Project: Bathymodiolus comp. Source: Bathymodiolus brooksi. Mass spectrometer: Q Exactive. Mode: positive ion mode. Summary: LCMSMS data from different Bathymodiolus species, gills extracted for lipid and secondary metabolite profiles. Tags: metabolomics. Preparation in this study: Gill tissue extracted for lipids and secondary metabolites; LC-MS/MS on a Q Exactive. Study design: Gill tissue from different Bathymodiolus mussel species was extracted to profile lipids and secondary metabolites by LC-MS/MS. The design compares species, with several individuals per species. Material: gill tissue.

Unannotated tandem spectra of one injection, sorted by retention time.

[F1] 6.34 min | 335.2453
strong (>30%): 238.217 274.193
medium (5-30%): 98.985 173.021 241.918 261.039 262.874 275.197 289.132 303.141 306.863 307.143
weak (<5%): 288.854 324.836

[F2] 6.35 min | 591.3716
strong (>30%): 591.373
weak (<5%): 89.060 119.087 169.042 169.892 224.847 251.914 260.875 315.010 545.362

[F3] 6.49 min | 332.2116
strong (>30%): 98.985 270.270 332.212
medium (5-30%): 210.056 260.875 268.263 269.267 271.273 304.865
weak (<5%): 228.067

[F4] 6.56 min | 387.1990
strong (>30%): 59.061 274.953 287.146 387.197
medium (5-30%): 60.082 149.023 212.953 247.095 256.943 263.089 297.167
weak (<5%): 278.869 288.151

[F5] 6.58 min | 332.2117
strong (>30%): 270.270 332.212
medium (5-30%): 98.985 210.056 260.875 268.263 269.267 271.273 304.864
weak (<5%): 228.067

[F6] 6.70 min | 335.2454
strong (>30%): 238.216 274.193
medium (5-30%): 98.985 173.021 241.918 262.874 275.196 289.131 303.142 306.863
weak (<5%): 109.029 261.037 288.856 324.836

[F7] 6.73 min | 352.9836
strong (>30%): 101.060 102.063 139.015 274.979 291.249 352.984
medium (5-30%): 59.050 66.925 66.929 127.033 266.896 276.870 276.977 290.246

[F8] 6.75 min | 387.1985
strong (>30%): 274.953 287.146 387.197
medium (5-30%): 59.050 59.061 60.082 149.023 212.953 247.096 256.944 263.090 288.152 297.168
weak (<5%): 229.105

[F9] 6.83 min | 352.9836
strong (>30%): 59.050 101.060 102.063 139.015 274.979 291.249 352.984
medium (5-30%): 66.926 127.032 198.971 266.895 276.870 276.978 292.251

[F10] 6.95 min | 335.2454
strong (>30%): 238.216 274.193
medium (5-30%): 89.060 98.985 173.021 241.918 262.874 275.196 288.853 289.131 303.141 306.863
weak (<5%): 261.038 324.834

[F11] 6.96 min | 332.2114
strong (>30%): 270.270 332.213
medium (5-30%): 98.985 210.056 260.875 268.264 269.267 271.273 304.865
weak (<5%): 228.066

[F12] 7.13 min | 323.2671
strong (>30%): 262.214 294.836
medium (5-30%): 59.050 131.070 246.911 256.879 263.218 323.265
weak (<5%): 66.969 101.060 228.899 232.836 298.874 300.868

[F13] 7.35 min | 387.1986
strong (>30%): 274.953 287.146 387.197
medium (5-30%): 59.061 60.082 149.023 212.952 247.095 256.943 263.089 288.150 297.166
weak (<5%): 229.104

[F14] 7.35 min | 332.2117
strong (>30%): 270.270 332.212
medium (5-30%): 98.985 210.056 260.875 268.264 269.267 271.273 304.865
weak (<5%): 228.067

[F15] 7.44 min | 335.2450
strong (>30%): 238.217 274.193
medium (5-30%): 98.985 241.917 262.874 275.196 288.853 289.132 303.142 306.863 324.836

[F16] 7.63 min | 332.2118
strong (>30%): 270.270 332.212
medium (5-30%): 98.985 210.056 260.875 268.263 269.267 271.273 304.864
weak (<5%): 228.067

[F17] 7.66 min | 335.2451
strong (>30%): 238.217 274.193
medium (5-30%): 89.060 98.985 173.021 241.918 262.873 275.197 289.132 303.141 306.863
weak (<5%): 249.101

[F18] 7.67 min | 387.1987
strong (>30%): 274.953 287.146 387.197
medium (5-30%): 59.061 60.082 149.023 212.952 247.094 256.942 263.089 288.152 297.168

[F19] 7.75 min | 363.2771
strong (>30%): 266.248 302.224
medium (5-30%): 267.251 297.065
weak (<5%): 59.050 303.228 363.277

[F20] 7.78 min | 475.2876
strong (>30%): 475.286
weak (<5%): 89.060 130.101 283.925 285.130 353.122 429.279

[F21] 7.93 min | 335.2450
strong (>30%): 238.217 274.193
medium (5-30%): 89.060 98.985 241.918 262.874 275.196 288.853 289.132 303.141 306.863 324.836
weak (<5%): 261.037 307.142

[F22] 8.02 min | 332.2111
strong (>30%): 270.270 332.212
medium (5-30%): 98.985 210.056 260.875 268.263 269.267 271.273 304.864
weak (<5%): 228.067

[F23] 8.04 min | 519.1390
strong (>30%): 167.055 299.062
medium (5-30%): 73.047 91.058 149.045 239.094 281.051 300.061 344.976 359.028 415.037 429.278 447.290
weak (<5%): 223.062

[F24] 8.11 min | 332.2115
strong (>30%): 270.270 332.212
medium (5-30%): 98.985 210.056 260.875 268.263 269.267 271.273 304.864

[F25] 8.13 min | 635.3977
strong (>30%): 635.397
weak (<5%): 89.060 310.800 333.784

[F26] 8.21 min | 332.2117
strong (>30%): 270.270 332.212
medium (5-30%): 98.985 260.875 268.264 269.267 271.273 304.865
weak (<5%): 210.056

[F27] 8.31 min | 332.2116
strong (>30%): 270.270 332.212
medium (5-30%): 98.985 268.264 269.267 271.273 304.865
weak (<5%): 210.056 260.875

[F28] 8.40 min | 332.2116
strong (>30%): 270.270 332.212
medium (5-30%): 98.985 260.875 268.263 269.267 271.273 304.865
weak (<5%): 210.056

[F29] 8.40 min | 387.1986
strong (>30%): 274.953 287.146 387.197
medium (5-30%): 59.050 59.061 60.081 149.023 212.952 247.094 256.942 263.089 288.151 297.168

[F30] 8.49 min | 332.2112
strong (>30%): 270.270 332.212
medium (5-30%): 98.985 268.264 269.267 271.273 304.864
weak (<5%): 210.056 260.875

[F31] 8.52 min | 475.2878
strong (>30%): 475.286
weak (<5%): 87.044 89.060 209.766 429.281

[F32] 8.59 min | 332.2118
strong (>30%): 270.270 332.212
medium (5-30%): 98.985 260.875 268.264 269.267 271.273 304.865
weak (<5%): 210.056

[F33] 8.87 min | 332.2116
strong (>30%): 270.270 332.212
medium (5-30%): 98.985 268.264 269.267 271.273
weak (<5%): 210.056 260.875 304.865

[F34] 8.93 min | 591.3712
strong (>30%): 591.372
weak (<5%): 89.060 105.131 129.875 139.015 254.918 538.481 545.367

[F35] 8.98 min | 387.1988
strong (>30%): 274.953 287.147 387.197
medium (5-30%): 59.061 60.082 149.023 212.953 247.095 256.942 263.089 288.150
weak (<5%): 297.167

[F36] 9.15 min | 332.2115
strong (>30%): 269.267 270.270 332.212
medium (5-30%): 98.985 268.263 271.273 304.865
weak (<5%): 210.056 260.875

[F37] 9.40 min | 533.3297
strong (>30%): 533.329
weak (<5%): 128.956 160.799 380.055 487.325

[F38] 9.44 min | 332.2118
strong (>30%): 269.267 270.270 332.212
medium (5-30%): 98.985 260.875 268.263 271.273 304.865
weak (<5%): 210.056

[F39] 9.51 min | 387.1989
strong (>30%): 274.953 287.146 387.197
medium (5-30%): 59.061 60.082 149.023 212.953 247.094 256.942 263.089
weak (<5%): 288.151 297.167

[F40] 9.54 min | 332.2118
strong (>30%): 270.270 332.212
medium (5-30%): 98.985 260.875 268.264 269.267 271.273 304.865

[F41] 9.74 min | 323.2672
strong (>30%): 262.214 294.836
medium (5-30%): 59.050 101.060 232.835 246.911 256.879 263.218 295.837 308.243 323.266
weak (<5%): 131.070 250.846 300.869

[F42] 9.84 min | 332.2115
strong (>30%): 270.270 332.212
medium (5-30%): 98.985 268.263 269.267 271.273 304.864
weak (<5%): 210.056 260.875

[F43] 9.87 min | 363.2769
strong (>30%): 266.248 302.225
medium (5-30%): 267.251 297.065 303.228
weak (<5%): 59.050 336.804 363.281

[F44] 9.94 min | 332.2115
strong (>30%): 270.270 332.212
medium (5-30%): 98.985 268.263 269.267 271.272 304.864
weak (<5%): 260.875

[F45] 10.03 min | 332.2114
strong (>30%): 270.270 332.212
medium (5-30%): 98.985 260.875 268.263 269.267 271.273 304.864

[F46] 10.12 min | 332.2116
strong (>30%): 270.270 332.212
medium (5-30%): 98.985 268.263 269.267 271.273 304.865
weak (<5%): 260.875

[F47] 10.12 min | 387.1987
strong (>30%): 274.953 287.146 387.197
medium (5-30%): 59.050 59.061 60.082 66.953 149.023 212.952 247.095 256.943 263.089 297.168
weak (<5%): 89.060

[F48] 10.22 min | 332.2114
strong (>30%): 270.270 332.212
medium (5-30%): 98.985 268.264 269.267 271.273 304.865
weak (<5%): 260.875

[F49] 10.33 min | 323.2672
strong (>30%): 262.214 294.836
medium (5-30%): 59.050 101.060 131.070 232.835 256.879 263.219 295.836 323.266
weak (<5%): 246.912 269.893 298.872 308.244

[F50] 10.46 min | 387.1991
strong (>30%): 274.953 287.146 387.197
medium (5-30%): 59.050 59.061 60.082 149.023 212.953 247.095 256.942 263.090 297.167
weak (<5%): 230.964

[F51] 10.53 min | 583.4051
strong (>30%): 101.060
medium (5-30%): 59.050
weak (<5%): 99.044

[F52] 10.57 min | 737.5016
strong (>30%): 737.502
weak (<5%): 201.874 337.259 632.326 688.209

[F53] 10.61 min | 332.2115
strong (>30%): 270.270 332.212
medium (5-30%): 98.985 268.263 269.267 271.272
weak (<5%): 260.875 304.865

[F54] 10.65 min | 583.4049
strong (>30%): 101.060
medium (5-30%): 59.050

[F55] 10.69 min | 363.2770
strong (>30%): 266.248 302.225
medium (5-30%): 297.065 303.228 363.280
weak (<5%): 59.050 89.060 267.252 336.805

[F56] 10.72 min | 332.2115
strong (>30%): 270.270 332.212
medium (5-30%): 98.985 268.263 269.267 271.273 304.864
weak (<5%): 260.875

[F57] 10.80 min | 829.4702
strong (>30%): 529.365 661.403 669.433
medium (5-30%): 415.210 557.394 662.410 670.433
weak (<5%): 490.351 530.370 669.324 744.437

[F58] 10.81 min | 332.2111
strong (>30%): 270.270 332.212
medium (5-30%): 98.985 260.875 268.263 269.267 271.273 304.865

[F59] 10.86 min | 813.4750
strong (>30%): 813.475
medium (5-30%): 559.251 681.431
weak (<5%): 66.881 427.208 560.257 682.438

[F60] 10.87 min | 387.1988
strong (>30%): 274.953 287.146 387.197
medium (5-30%): 59.061 60.082 149.023 212.952 247.095 256.942 263.089 297.168
weak (<5%): 288.150

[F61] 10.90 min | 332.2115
strong (>30%): 270.270 332.212
medium (5-30%): 98.985 260.875 268.264 269.267 271.273 304.865

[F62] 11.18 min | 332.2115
strong (>30%): 269.267 270.270 332.212
medium (5-30%): 98.985 260.875 268.263 271.273 304.865

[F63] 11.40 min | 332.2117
strong (>30%): 270.270 332.213
medium (5-30%): 98.985 268.264 269.267 271.273 304.865
weak (<5%): 260.875

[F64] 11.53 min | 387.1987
strong (>30%): 274.953 287.146 387.197
medium (5-30%): 59.050 59.061 60.082 149.023 212.953 247.095 256.942 263.089 288.150 297.168

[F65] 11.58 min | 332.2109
strong (>30%): 270.270 332.212
medium (5-30%): 98.985 260.875 268.263 269.267 271.273 304.865

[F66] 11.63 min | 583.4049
strong (>30%): 101.060
medium (5-30%): 59.050
weak (<5%): 99.044

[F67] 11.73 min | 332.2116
strong (>30%): 270.270 332.212
medium (5-30%): 98.985 268.263 269.267 271.273 304.865
weak (<5%): 260.875

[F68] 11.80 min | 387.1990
strong (>30%): 274.953 287.146 387.197
medium (5-30%): 59.050 59.061 60.081 149.023 212.952 247.095 256.943 263.090 288.150 297.168
weak (<5%): 89.060

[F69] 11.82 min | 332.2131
strong (>30%): 270.271 332.214
medium (5-30%): 98.985 260.876 268.265 269.268 271.274 304.866

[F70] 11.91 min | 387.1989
strong (>30%): 274.953 287.147 387.197
medium (5-30%): 59.050 59.061 60.082 149.023 212.953 247.095 256.942 263.089 288.150

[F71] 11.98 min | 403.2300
strong (>30%): 403.230
medium (5-30%): 331.209 359.138
weak (<5%): 59.050 181.086 219.174 229.104 252.880 255.156 287.146 313.197 343.211 345.188 360.138

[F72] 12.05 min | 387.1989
strong (>30%): 274.953 287.146 387.197
medium (5-30%): 59.050 59.061 60.082 149.023 212.953 247.095 256.943 263.090 297.169
weak (<5%): 101.060

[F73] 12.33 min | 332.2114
strong (>30%): 270.270 332.212
medium (5-30%): 98.985 260.875 268.264 269.267 271.273 304.865
weak (<5%): 91.055 240.269

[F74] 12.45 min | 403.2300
strong (>30%): 403.229
medium (5-30%): 359.137
weak (<5%): 59.050 181.086 219.175 229.104 255.157 287.146 313.198 331.209 343.208 345.188 360.139 371.207

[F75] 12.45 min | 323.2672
strong (>30%): 262.214 294.836
medium (5-30%): 59.050 101.060 232.835 263.218 295.838 323.266
weak (<5%): 131.071 256.879 264.230 269.893 276.825 308.244

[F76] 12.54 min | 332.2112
strong (>30%): 270.270 332.212
medium (5-30%): 98.985 260.875 268.263 269.267 271.273 304.865
weak (<5%): 91.055 240.268

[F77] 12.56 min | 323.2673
strong (>30%): 262.214 294.836
medium (5-30%): 59.050 101.060 131.070 232.835 263.217 323.265
weak (<5%): 246.911 264.230 269.894 276.825 295.836 308.244

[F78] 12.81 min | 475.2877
strong (>30%): 475.285
medium (5-30%): 429.278
weak (<5%): 59.050 89.060 120.966 133.085 240.999 353.175 423.163

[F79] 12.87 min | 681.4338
strong (>30%): 681.434
weak (<5%): 66.928 200.052 403.316 614.263

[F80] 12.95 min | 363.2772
strong (>30%): 266.248 302.224
medium (5-30%): 267.251 297.065 303.227 336.802
weak (<5%): 59.050 89.060

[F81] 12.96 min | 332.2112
strong (>30%): 270.270 332.212
medium (5-30%): 98.985 260.875 268.263 269.267 271.273 304.865
weak (<5%): 91.055 240.269 286.855 303.867

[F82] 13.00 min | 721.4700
strong (>30%): 721.471
weak (<5%): 71.900 115.130 276.923 345.941 361.065 449.785

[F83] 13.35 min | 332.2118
strong (>30%): 270.270 332.212
medium (5-30%): 91.055 98.985 240.269 260.875 268.263 269.267 271.272 304.865
weak (<5%): 303.867

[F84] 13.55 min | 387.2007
strong (>30%): 274.954 287.148 387.199
medium (5-30%): 59.050 59.061 60.082 149.024 212.953 247.095 263.091 297.170
weak (<5%): 256.944 288.150

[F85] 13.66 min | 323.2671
strong (>30%): 262.214 294.836
medium (5-30%): 59.050 101.060 131.070 232.835 256.879 263.217 264.230 295.839 323.265
weak (<5%): 250.845 300.870 308.243

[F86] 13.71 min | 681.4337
strong (>30%): 681.433
weak (<5%): 66.972 66.976 409.199

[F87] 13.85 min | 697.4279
strong (>30%): 529.364 669.433
medium (5-30%): 530.367 555.377 557.395 612.400 654.423 670.433
weak (<5%): 180.089 558.402 574.421 584.403 626.426 697.430

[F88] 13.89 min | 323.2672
strong (>30%): 262.214 294.835
medium (5-30%): 59.050 67.022 101.060 256.878 263.218 295.836 323.265
weak (<5%): 117.091 131.070 232.835 300.869 308.244

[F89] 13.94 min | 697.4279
strong (>30%): 529.364 557.396 669.433
medium (5-30%): 530.369 555.379 584.406 612.398 654.422 670.435 697.431
weak (<5%): 101.060

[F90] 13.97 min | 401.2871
strong (>30%): 401.288
medium (5-30%): 219.173 301.126 357.140
weak (<5%): 57.071 59.050 85.029 149.060 168.077 181.086 255.157 355.211 357.096 358.143

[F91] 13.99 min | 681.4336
strong (>30%): 681.433
weak (<5%): 67.020 409.199
